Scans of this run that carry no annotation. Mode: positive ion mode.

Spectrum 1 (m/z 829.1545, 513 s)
313.2740	17
497.3109	17
498.3158	26
790.1711	19
791.1586	25
792.1469	16
793.1615	22
794.1847	15
825.1375	32
825.5262	48
826.1264	32
826.2276	16
826.4617	27
826.5337	70
827.1349	100
827.4811	36
827.5331	31
829.1636	81

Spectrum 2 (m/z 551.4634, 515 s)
137.0975	4
165.0450	4
171.0992	3
171.1317	3
220.9381	3
223.1297	3
234.0610	3
248.2379	7
296.2365	10
346.2134	4
446.1667	3
534.3021	3
534.3940	4
536.3328	4
536.4157	6
549.2516	4
549.4498	12
551.4628	100

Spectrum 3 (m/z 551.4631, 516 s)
105.0709	3
171.0649	3
177.1220	3
246.2241	4
248.2370	4
296.2386	7
327.0842	3
361.2035	4
375.2302	3
389.7322	3
397.7093	3
488.1736	3
533.6667	3
542.7956	3
548.3605	4
549.2440	5
549.4504	11
551.4618	100

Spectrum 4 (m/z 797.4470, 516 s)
185.1496	12
261.1367	11
313.2734	14
379.1885	23
441.2548	16
597.2675	18
619.4514	11
634.4500	11
759.1963	13
761.2296	14
793.1765	15
793.4506	13
794.1564	15
794.4764	23
795.1946	59
795.4690	12
795.5084	14
797.4479	100

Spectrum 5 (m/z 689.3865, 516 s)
125.1072	4
257.2091	5
268.1820	4
306.2794	4
314.2878	4
349.1934	4
363.7118	3
460.2241	3
507.4062	15
526.4465	8
549.2412	4
569.4307	6
594.3631	3
686.3129	5
687.2308	5
687.2985	4
687.3546	7
689.3860	100

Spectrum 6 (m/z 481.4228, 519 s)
113.1293	3
157.0394	3
194.0885	3
214.1312	5
230.9687	4
237.0239	3
251.0937	4
254.1124	4
301.2742	3
313.7329	4
318.7125	4
324.7095	4
373.2726	4
383.8105	3
464.1865	3
464.3323	3
466.2685	4
481.4223	100

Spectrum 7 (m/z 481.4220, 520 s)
153.0865	7
191.0863	6
248.1453	7
267.1564	6
276.0845	6
283.2569	6
288.1718	6
291.2206	6
314.0749	7
316.7117	7
324.0751	6
351.2533	6
370.1774	6
398.1860	6
427.3581	6
435.3203	9
466.3828	7
481.4237	100

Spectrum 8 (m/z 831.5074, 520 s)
137.1013	5
211.0671	5
313.2668	5
355.1658	7
459.2574	14
460.2600	5
734.5478	8
792.1904	6
793.1842	10
794.1937	9
795.1926	10
797.1847	7
827.1664	7
828.1476	7
828.3875	6
829.1680	25
829.5910	5
831.5055	100

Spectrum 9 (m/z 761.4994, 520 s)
198.1438	5
209.8743	5
232.0740	5
344.1934	5
381.1365	5
438.3840	6
568.3181	5
585.4456	7
689.3943	5
725.2349	6
757.4233	6
757.5382	5
758.3368	8
759.2225	7
759.2849	7
759.4141	6
759.5385	8
761.4995	100

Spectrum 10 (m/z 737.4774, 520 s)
125.1095	8
147.1229	6
185.1541	9
333.1733	11
392.3300	7
404.2498	17
431.1711	9
441.2424	27
537.3056	22
575.4214	10
733.4124	32
734.1857	13
734.3049	7
734.4136	36
735.2451	8
735.3298	9
735.4250	12
737.4794	100

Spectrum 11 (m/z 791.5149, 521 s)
173.0477	49
275.2206	21
276.2234	21
285.2020	24
313.2764	22
314.2831	24
438.3809	21
467.0897	19
633.4587	19
753.3384	30
754.1891	23
755.2260	22
759.1971	31
761.1621	20
783.4537	21
789.0692	19
789.1691	49
791.5208	100

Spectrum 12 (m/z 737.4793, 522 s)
125.1072	5
183.0659	4
187.1432	4
431.1794	4
441.2438	25
442.2487	8
537.3003	11
624.2849	4
689.2237	7
699.1849	4
733.4143	26
734.1492	4
734.4162	11
734.5387	5
735.3106	5
735.4180	17
735.4561	9
737.4798	100

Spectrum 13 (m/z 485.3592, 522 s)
177.1644	3
219.1344	4
263.0895	4
265.1077	4
284.1889	4
285.8016	3
329.1898	4
352.2350	4
366.9836	5
371.1741	4
405.3676	3
428.7181	3
463.7106	4
466.3929	4
482.4257	6
483.2670	4
483.3677	6
485.3584	100

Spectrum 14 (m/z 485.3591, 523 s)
95.0831	6
117.0729	5
139.1512	5
141.0310	6
141.0475	5
181.1174	5
206.0570	6
213.1072	9
279.2449	6
289.1083	6
313.2007	6
317.0446	6
319.1922	7
419.2313	7
465.3062	6
478.2746	6
483.2466	6
485.3582	100

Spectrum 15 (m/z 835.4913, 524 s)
223.1386	31
383.2107	26
475.3065	26
497.2882	26
608.5028	31
707.4098	24
764.2258	24
797.1970	29
802.2208	25
831.1484	24
831.5059	33
831.6007	31
832.1786	34
832.5145	62
832.6190	34
833.1740	100
833.4623	23
833.5132	83

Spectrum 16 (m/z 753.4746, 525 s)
257.2088	14
285.2445	26
441.2416	22
442.2461	23
513.2665	15
514.2597	13
569.3237	12
575.4370	12
665.3842	65
666.3954	19
675.4981	11
710.3796	11
719.1474	12
735.4683	15
736.4626	11
750.4146	10
751.2355	12
753.4709	100

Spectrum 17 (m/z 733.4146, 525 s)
179.1060	4
201.0509	3
253.1454	4
257.2055	6
426.3455	7
441.2466	16
442.2428	4
537.3034	5
571.4579	3
613.4697	6
697.2038	3
730.1685	4
730.3523	5
730.3901	4
731.1696	4
731.2497	4
731.5019	3
733.4144	100

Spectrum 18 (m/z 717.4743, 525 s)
138.1021	6
139.1216	4
203.1844	3
257.2082	4
283.1227	3
343.2570	4
416.2980	4
417.3073	4
451.3498	5
683.1609	7
713.5212	6
714.2643	4
714.4353	4
714.5019	4
715.2868	4
715.4000	6
715.4947	8
717.4729	100

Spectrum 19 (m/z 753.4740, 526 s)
285.2407	7
301.0903	6
373.1149	5
385.1830	5
441.2474	13
513.2649	5
584.3492	6
589.4821	8
665.3843	20
666.3905	5
711.3685	5
735.4650	11
736.4677	5
751.2131	5
751.2324	9
751.3924	7
751.4548	9
753.4723	100

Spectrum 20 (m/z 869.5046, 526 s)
301.0906	12
313.2725	6
429.1713	5
497.3136	7
498.3089	7
569.3328	7
612.3698	6
673.4517	5
691.4344	6
705.4508	19
706.4608	19
790.5203	54
791.5229	25
792.5273	6
865.4901	6
866.5031	9
867.1264	8
869.5025	100

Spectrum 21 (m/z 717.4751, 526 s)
99.0050	7
139.1237	12
155.1100	6
185.1536	8
193.0860	6
257.2096	11
258.2214	9
259.2093	7
409.3310	6
413.2299	6
538.4400	9
685.1863	7
714.3049	8
714.4258	7
715.1355	6
715.2525	6
715.4828	8
717.4717	100

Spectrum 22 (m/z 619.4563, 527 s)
274.2507	54
311.2555	48
313.2764	61
322.2496	63
379.3472	64
443.3857	60
515.2371	56
549.2407	53
550.2590	52
559.2285	53
583.3361	50
601.4501	62
605.2665	53
616.4433	78
617.3017	64
617.4139	100
617.4476	48
619.4574	55

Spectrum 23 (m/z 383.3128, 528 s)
120.0787	12
135.1285	9
237.1494	7
248.8731	7
263.1120	8
273.0520	8
275.1989	10
284.1216	9
292.7576	10
295.1906	8
339.6788	8
342.6933	7
361.7824	10
363.7422	7
365.2202	7
366.3728	12
373.7089	6
383.3112	100

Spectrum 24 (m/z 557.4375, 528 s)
133.1048	47
145.0992	40
161.1183	39
175.1463	68
183.2072	43
187.1124	37
240.0546	37
278.0688	39
281.1838	40
303.2186	38
310.1404	43
316.0531	40
335.2732	36
391.1401	42
454.2746	40
487.3580	100
494.7491	39
557.4330	52

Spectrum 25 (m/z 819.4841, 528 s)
149.1045	20
313.2733	21
347.1792	19
497.3053	79
498.3121	22
552.3007	19
563.2193	17
567.2795	42
669.4097	22
719.5266	33
783.1381	20
815.5383	29
816.1466	20
816.3486	21
816.5140	22
817.3978	18
817.4844	18
819.4868	100

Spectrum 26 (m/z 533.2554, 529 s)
260.2401	19
434.2644	14
435.2517	11
436.2671	11
448.2285	11
459.2492	11
460.2400	15
474.2303	11
500.2239	13
505.2604	14
507.2755	23
508.2793	10
515.2416	32
516.2437	19
530.4169	10
531.1705	12
531.3835	30
533.2518	100

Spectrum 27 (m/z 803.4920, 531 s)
194.1826	25
313.2746	58
331.1853	26
482.3943	25
496.2841	28
497.3097	62
549.2622	32
550.2684	23
661.5157	41
685.5148	38
686.5319	36
703.5298	30
761.4733	23
768.2416	23
800.3818	34
801.2119	31
801.4598	29
803.4887	100

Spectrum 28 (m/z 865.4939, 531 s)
159.9608	11
179.1274	13
181.1173	12
225.1528	13
323.1368	11
385.1566	13
637.1749	13
643.4483	13
782.0165	13
791.1619	16
827.1429	16
829.1691	20
830.1962	11
831.1447	17
862.5001	13
863.1403	20
863.5013	17
865.4932	100

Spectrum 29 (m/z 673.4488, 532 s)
125.1116	14
147.1176	15
260.7092	12
306.1766	12
314.2548	11
336.1630	11
338.2468	13
536.2821	17
539.4246	16
669.5220	12
670.2299	18
670.3134	18
670.4531	26
670.9537	31
671.2551	14
671.3191	20
671.4549	20
673.4504	100

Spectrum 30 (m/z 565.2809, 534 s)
260.2357	8
433.2411	11
447.2144	11
449.2326	11
450.2442	14
459.2258	8
460.2250	10
461.2316	6
477.2655	6
478.2285	7
492.2557	6
521.2281	9
533.2554	27
534.2602	9
535.2629	6
537.2817	8
538.2844	6
565.2800	100

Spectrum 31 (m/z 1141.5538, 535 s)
533.2520	5
534.2592	6
535.2720	100
536.2737	40
537.2768	13
607.2910	91
608.2913	39
609.2927	12

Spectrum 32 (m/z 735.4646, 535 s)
211.2084	5
285.2405	11
317.2076	5
318.2106	6
322.1717	4
382.1239	4
419.2582	5
441.2455	17
442.2476	8
535.2822	5
536.2932	6
537.2955	5
537.4474	5
573.4170	4
733.2212	11
733.3531	4
733.5575	6
735.4636	100

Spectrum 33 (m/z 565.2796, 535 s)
129.0739	10
162.0341	10
260.2387	25
412.2552	10
447.2153	15
449.2284	12
462.2365	10
511.3355	11
522.2555	13
533.2559	30
534.2510	14
538.2814	13
548.3845	12
548.4673	11
550.2493	14
563.3887	15
563.4216	19
565.2802	100

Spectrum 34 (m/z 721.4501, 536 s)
247.1305	6
258.1959	6
307.0723	6
376.1406	5
416.2934	5
447.1804	5
465.1931	5
479.2588	5
497.3094	17
497.4043	5
498.3083	6
561.2272	5
561.4519	6
717.4998	5
718.3794	5
719.2628	6
719.5326	6
721.4471	100

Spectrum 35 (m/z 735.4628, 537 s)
127.0401	7
235.2010	3
257.2083	8
285.2430	10
317.2072	11
321.1692	7
379.2401	5
441.2454	18
497.2915	6
498.3943	3
535.2860	6
551.3092	4
607.3002	4
732.2708	4
733.2149	6
733.4775	8
733.5199	4
735.4641	100

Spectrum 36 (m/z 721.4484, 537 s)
285.2480	6
384.2922	6
418.3268	13
465.2114	18
466.2150	9
497.3072	19
561.4506	6
562.2181	7
673.2338	10
717.5258	7
718.3395	6
718.4863	7
719.1521	6
719.3157	6
719.3782	13
719.5237	12
719.5844	7
721.4488	100

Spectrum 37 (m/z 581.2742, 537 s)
274.2536	10
276.2730	9
285.2412	8
310.2570	9
313.2700	8
413.2621	7
449.2300	8
476.2199	9
478.2296	11
521.2665	7
549.2538	20
550.2545	18
551.2455	11
562.4791	12
564.4486	7
579.4623	10
579.4957	8
581.2711	100

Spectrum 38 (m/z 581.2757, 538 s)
119.0862	11
219.2166	10
274.2515	10
285.2383	16
308.2538	12
436.2172	11
450.2267	15
452.2181	11
476.2218	13
522.2529	12
544.4739	12
549.2507	11
550.2534	17
562.4786	17
578.2723	11
578.3078	17
579.3505	11
581.2728	100

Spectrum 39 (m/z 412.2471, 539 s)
147.0740	5
181.0530	7
212.1059	5
233.0844	5
284.1258	9
289.1124	5
299.1462	5
306.1121	5
313.1476	5
313.2647	6
322.7182	5
331.1582	19
349.1690	24
367.1851	7
376.1249	5
385.2056	5
403.7689	6
412.2455	100

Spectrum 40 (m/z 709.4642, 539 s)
105.0701	3
153.0986	3
212.1030	3
215.1398	2
260.2561	3
280.2100	2
311.2417	2
313.2694	3
328.2261	3
351.2516	3
402.3425	2
547.6749	3
570.0980	2
705.4100	3
705.5061	3
706.3896	5
707.4070	3
709.4640	100

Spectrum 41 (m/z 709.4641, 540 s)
111.0894	4
187.1560	3
316.2619	4
331.1535	5
400.3275	5
507.2534	4
510.2746	3
533.4210	4
583.4578	3
667.4250	3
705.4182	3
705.5085	6
706.3849	8
706.5143	6
707.2725	3
707.3911	3
707.5134	4
709.4641	100

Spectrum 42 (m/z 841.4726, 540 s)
185.1384	11
193.1319	11
201.0370	17
279.0920	10
375.2277	11
469.2759	23
529.3773	10
641.3911	12
735.3655	10
777.4765	13
837.5018	22
838.4086	18
838.6087	10
839.4188	12
839.4623	11
839.5139	21
839.5706	17
841.4741	100

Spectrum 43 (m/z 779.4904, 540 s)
187.1342	11
275.1936	11
313.2766	9
431.1445	9
441.2406	10
469.2766	28
470.2816	9
471.2841	13
551.2838	16
601.4542	9
603.4785	11
775.4195	10
776.4119	9
776.4601	10
777.1078	10
777.2223	16
777.4642	58
779.4903	100

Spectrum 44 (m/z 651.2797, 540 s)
344.2916	6
501.2251	14
505.2566	9
535.2331	7
536.2429	7
550.2472	6
563.2283	21
564.2719	67
565.2762	24
566.2772	8
592.2646	13
633.4180	7
648.3234	8
648.5070	10
649.3768	8
649.4651	7
649.5302	8
651.2789	100

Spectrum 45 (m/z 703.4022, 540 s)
105.0669	4
257.2119	7
347.1325	4
358.3120	4
396.3441	5
398.3030	7
404.8778	4
519.4026	9
521.4045	4
583.4348	6
583.4686	5
613.2004	4
615.4309	7
699.4882	6
700.3446	7
700.5073	9
701.4855	6
703.4019	100

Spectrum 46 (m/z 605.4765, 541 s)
260.2390	41
275.2045	44
296.2339	25
348.2761	34
349.2379	27
447.2122	34
483.3780	29
533.2558	100
534.2531	40
535.2706	86
536.2622	25
587.4644	68
588.4635	29
590.5100	35
602.2952	39
602.4624	29
603.2888	26
603.4208	81

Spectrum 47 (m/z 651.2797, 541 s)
348.2704	11
349.2729	8
478.2252	10
501.2225	13
502.2289	10
503.2069	8
503.2392	8
505.2576	9
537.2325	10
550.2205	9
563.2294	27
564.2717	64
565.2664	25
566.2774	15
592.2678	10
648.3553	8
649.3434	11
651.2807	100

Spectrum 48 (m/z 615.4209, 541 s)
139.0246	3
205.1640	3
263.2189	4
277.2666	5
308.2414	5
310.2547	8
334.2103	3
346.2768	4
502.3798	4
502.6921	4
582.4847	4
594.4951	4
610.2378	4
612.3189	9
612.5704	3
613.3475	5
613.3998	11
615.4222	100

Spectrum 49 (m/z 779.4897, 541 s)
139.1279	6
173.1347	5
211.2058	7
285.1831	7
313.2779	8
333.1978	5
441.2411	6
469.2740	22
470.2716	6
551.2793	7
711.2111	6
759.3488	6
763.5136	5
776.3481	6
776.6229	5
777.2100	7
777.4725	17
779.4902	100

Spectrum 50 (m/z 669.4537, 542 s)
109.0661	7
158.1713	5
283.2571	5
292.2304	6
322.2446	9
327.2788	6
361.3023	5
384.1969	5
420.1532	5
435.3040	5
494.6877	6
665.3374	5
666.3200	8
666.3943	6
667.2665	10
667.4072	6
667.5312	5
669.4542	100

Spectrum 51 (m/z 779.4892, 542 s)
225.1559	3
285.2406	3
313.2729	4
333.1989	4
469.2783	12
470.2797	4
527.2639	3
551.2762	4
601.4450	4
603.4550	4
776.3816	4
776.4211	3
777.2115	4
777.3027	3
777.4117	4
777.4729	14
777.5598	3
779.4891	100

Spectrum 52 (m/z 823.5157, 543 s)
313.2732	16
349.2027	13
373.1044	16
429.1730	15
497.3094	50
498.3086	30
661.4498	14
737.4294	15
751.4931	15
787.1817	15
791.1876	16
820.1614	19
820.4174	20
820.4571	14
821.0635	14
821.1735	20
821.5050	35
823.5121	100

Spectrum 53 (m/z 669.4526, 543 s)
131.0919	7
161.1133	6
176.1170	7
245.2195	7
254.2647	6
275.2023	7
313.2759	16
322.2530	11
327.2835	8
333.2518	9
335.1239	7
631.4592	7
667.2462	7
667.2791	8
667.3184	11
667.4262	13
667.4929	8
669.4516	100

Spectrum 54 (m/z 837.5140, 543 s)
221.1572	17
432.3894	12
441.3226	12
497.3073	12
519.2872	14
534.7394	12
575.4572	13
761.1486	12
767.2496	19
775.5356	19
780.4762	15
801.2173	18
805.2164	12
834.4816	12
835.1950	22
835.3785	15
835.5638	34
837.5161	100

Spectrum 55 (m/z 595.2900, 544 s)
139.1496	8
273.2212	4
285.2401	4
311.2736	4
395.3647	4
396.3715	3
413.3772	10
414.3808	4
449.2312	7
476.2192	6
477.2257	4
549.2519	22
550.2561	11
551.2540	4
567.3009	5
593.2734	7
593.4100	3
595.2907	100

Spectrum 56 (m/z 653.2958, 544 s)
503.2431	10
520.2313	12
521.2578	10
522.2525	8
547.2206	12
561.2158	9
563.2666	8
565.2426	96
566.2470	48
567.2498	22
607.2535	11
615.4214	32
616.4218	8
617.4274	8
651.2670	14
651.3139	18
651.4016	24
653.2948	100

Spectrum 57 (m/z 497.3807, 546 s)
226.9484	12
278.1022	7
340.1341	8
374.1787	7
385.3484	8
410.1975	7
445.7005	8
452.7407	7
455.1262	7
478.6624	7
488.7429	7
489.2666	7
494.3803	7
494.5653	36
495.3430	26
495.5703	21
495.8402	36
497.3795	100

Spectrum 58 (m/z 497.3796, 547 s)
158.9681	1
226.9514	1
227.1295	1
365.1404	1
381.3206	1
384.1262	1
402.3813	2
415.2310	1
419.3884	1
429.7405	1
467.8640	1
483.3683	2
491.7213	1
494.5650	17
495.3370	10
495.5674	8
495.8430	5
497.3816	100

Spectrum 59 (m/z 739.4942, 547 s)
227.1432	11
275.2121	11
285.2428	21
313.2676	15
347.3327	11
420.2180	12
439.3430	16
441.2396	33
487.3575	17
501.6568	12
539.3209	16
559.4227	11
563.4631	20
577.4539	26
735.4680	32
736.4650	22
737.4598	18
739.4877	100

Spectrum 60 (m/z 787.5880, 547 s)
139.1210	5
140.1296	3
276.2086	4
286.2424	4
313.2734	4
359.2544	4
446.1977	4
462.3770	4
468.4254	4
589.4533	4
784.2938	4
784.3491	4
784.4263	8
785.2004	6
785.4419	7
785.4826	6
785.5605	4
787.5888	100

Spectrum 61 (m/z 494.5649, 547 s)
133.0038	10
143.0829	9
158.1536	9
232.8841	10
238.2234	8
263.0700	11
273.2214	10
325.3422	9
349.1191	9
355.1618	9
357.2052	10
440.4259	10
463.2734	9
465.6797	13
486.7206	10
487.7266	12
489.4599	9
494.5631	100

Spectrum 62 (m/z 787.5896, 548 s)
293.2093	2
313.2723	4
314.2736	2
464.3930	1
468.4125	2
587.4686	1
605.4754	5
606.4850	2
607.4835	2
623.4853	1
784.2498	1
784.3627	2
784.3890	2
784.4258	3
784.5059	1
785.2327	2
785.4785	1
787.5887	100

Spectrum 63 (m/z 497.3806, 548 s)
158.9655	4
226.9541	5
227.1281	4
261.2106	4
322.2394	4
342.7374	5
419.3874	4
445.3345	5
449.2026	4
450.4774	4
472.1873	4
482.2652	4
494.3727	4
494.5648	39
495.2285	4
495.3314	14
495.5743	16
497.3806	100

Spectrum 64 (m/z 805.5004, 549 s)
313.2757	39
331.1859	32
335.2180	16
344.2968	20
373.1074	19
429.1794	17
495.2972	19
497.3063	62
551.2738	20
553.2999	22
717.4124	18
718.4272	26
731.4274	18
802.4313	33
803.1719	17
803.3577	25
803.4878	73
805.5007	100

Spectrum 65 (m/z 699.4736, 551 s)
138.0889	9
165.1319	8
226.9495	9
522.4515	13
540.3732	8
540.4597	100
541.4648	26
679.3182	8
695.4035	8
696.3862	9
696.4377	8
696.5116	8
697.2859	11
697.3307	18
697.3717	10
697.4300	8
697.4739	8
699.4733	51

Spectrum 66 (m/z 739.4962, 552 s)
229.1408	36
237.1390	27
269.1346	27
275.1996	30
281.1703	28
283.1540	54
285.2410	83
430.3181	27
559.4240	30
577.4498	35
578.4488	46
724.5079	29
735.4795	38
736.4397	44
736.5124	32
737.3668	43
737.4740	38
739.4908	100

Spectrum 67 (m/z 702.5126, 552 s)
101.0303	13
156.1021	15
174.1110	11
288.7158	10
366.3506	10
521.2574	11
522.4496	17
540.4603	100
541.4646	38
543.4250	9
698.5132	18
699.4767	32
699.9745	49
700.2744	10
700.3286	14
700.4383	11
700.4781	22
702.5126	30

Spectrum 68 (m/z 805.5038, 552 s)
277.2142	12
313.2778	13
385.1749	10
469.2744	20
495.2944	17
497.3053	31
498.3901	13
541.3040	14
551.2824	12
553.2900	14
592.2589	11
677.3786	14
757.4375	11
802.4089	14
802.4285	12
803.1805	11
803.4895	27
805.5035	100

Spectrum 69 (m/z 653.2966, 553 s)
465.2269	7
466.2285	2
479.2381	2
480.2506	5
481.2538	3
503.2432	2
521.2595	2
522.2620	2
565.2435	22
566.2452	9
567.2551	1
580.2746	2
607.2946	2
621.2692	2
651.2518	2
651.3082	2
651.3578	2
653.2971	100

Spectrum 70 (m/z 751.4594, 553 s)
257.2108	6
333.2027	19
441.2452	26
442.2492	9
513.2620	7
551.2755	9
583.3441	5
639.3738	5
666.3882	5
676.2045	6
709.3832	7
711.3697	7
747.4285	21
748.2451	6
748.4289	14
749.2385	9
749.4268	10
751.4587	100

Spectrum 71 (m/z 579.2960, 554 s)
435.2167	5
447.2148	11
448.2217	4
449.2329	14
450.2385	8
460.2231	11
461.2320	11
462.2368	5
521.2242	8
522.2571	5
533.2538	29
534.2567	17
549.2414	3
550.2552	7
551.2970	5
576.4559	5
577.2811	4
579.2958	100

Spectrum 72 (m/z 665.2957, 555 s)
322.2520	13
324.2676	15
325.2718	15
359.3130	13
477.2215	12
491.1958	10
501.2311	16
505.2579	12
506.2688	10
519.2322	13
536.2455	19
551.2545	10
563.2247	13
564.2711	85
565.2747	33
662.3473	13
663.2626	13
665.2949	100

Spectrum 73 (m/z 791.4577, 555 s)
105.0709	17
220.9352	12
241.2000	12
313.2763	15
336.2615	12
466.3955	21
467.4023	12
468.4147	13
469.2731	15
480.3823	11
482.3858	12
495.2993	11
787.4892	28
788.4904	35
789.2253	17
789.4239	12
789.5096	54
791.4549	100

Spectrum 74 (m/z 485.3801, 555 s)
118.0612	3
123.1095	3
142.0895	3
149.1378	2
150.0920	2
197.0945	2
220.1135	3
228.1311	2
229.1001	3
258.1031	2
270.0626	2
324.1752	3
352.2012	3
385.2512	2
393.1659	2
465.3963	2
483.2449	2
485.3780	100

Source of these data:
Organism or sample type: Cyanobacteria
Instrument: maXis
Preparation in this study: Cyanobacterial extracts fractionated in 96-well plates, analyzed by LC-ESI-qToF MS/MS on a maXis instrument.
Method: LC-ESI-qToF MS/MS, maXis
Dataset: Cyanobacteria
